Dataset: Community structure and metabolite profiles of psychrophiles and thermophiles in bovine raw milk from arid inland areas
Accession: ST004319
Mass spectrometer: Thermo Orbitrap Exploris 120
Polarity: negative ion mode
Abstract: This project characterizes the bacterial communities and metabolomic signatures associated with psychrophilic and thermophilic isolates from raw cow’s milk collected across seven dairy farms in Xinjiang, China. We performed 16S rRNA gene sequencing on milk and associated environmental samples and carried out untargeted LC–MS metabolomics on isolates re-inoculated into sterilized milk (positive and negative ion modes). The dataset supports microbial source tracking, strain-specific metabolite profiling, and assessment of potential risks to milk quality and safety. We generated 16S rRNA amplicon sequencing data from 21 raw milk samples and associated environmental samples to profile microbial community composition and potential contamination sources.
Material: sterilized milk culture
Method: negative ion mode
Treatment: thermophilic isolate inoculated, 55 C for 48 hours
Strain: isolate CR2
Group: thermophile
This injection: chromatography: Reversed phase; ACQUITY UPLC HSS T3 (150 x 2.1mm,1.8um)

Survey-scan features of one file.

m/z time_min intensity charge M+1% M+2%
409.1666 6.26 7.0e4 - - -
393.2681 6.26 7.0e4 - - -
642.2706 6.26 4.6e4 - - -
557.3378 6.27 1.4e5 - - -
521.0663 6.27 9.7e4 - - -
399.3487 6.27 6.9e4 - - -
159.9395 6.27 6.8e4 - - -
583.2989 6.27 5.3e4 - - -
997.6242 6.27 1.2e5 1 72 -
151.0153 6.27 5.7e4 - - -
699.4971 6.27 5.7e4 - - -
729.6455 6.27 5.1e4 - - -
319.2287 6.28 1.5e5 - - -
489.2787 6.28 1.4e5 1 37 -
762.6037 6.28 9.8e4 - - -
549.1339 6.28 6.4e4 - - -
111.0203 6.28 6.4e4 - - -
573.1311 6.28 6.4e4 - - -
597.3151 6.28 5.2e4 - - -
807.5935 6.28 4.9e4 - - -
874.2104 6.28 1.5e5 - - -
542.3000 6.28 1.3e5 1 55 -
601.3650 6.28 8.1e4 - - -
859.1910 6.28 7.8e4 - - -
838.4659 6.28 7.4e4 - - -
653.1170 6.28 6.6e4 - - -
773.5337 6.28 5.7e4 - - -
651.1183 6.29 1.6e5 - - -
396.1907 6.29 8.7e4 - - -
539.1052 6.29 8.6e4 - - -
392.0007 6.29 8.2e4 - - -
655.1621 6.29 7.3e4 - - -
327.0585 6.29 6.9e4 - - -
393.9975 6.29 6.3e4 - - -
138.0200 6.29 5.7e4 - - -
713.4443 6.29 5.6e4 - - -
129.0561 6.29 4.6e4 - - -
733.0783 6.29 1.5e5 1 41 -
391.2527 6.29 1.1e5 - - -
466.1993 6.29 9.4e4 - - -
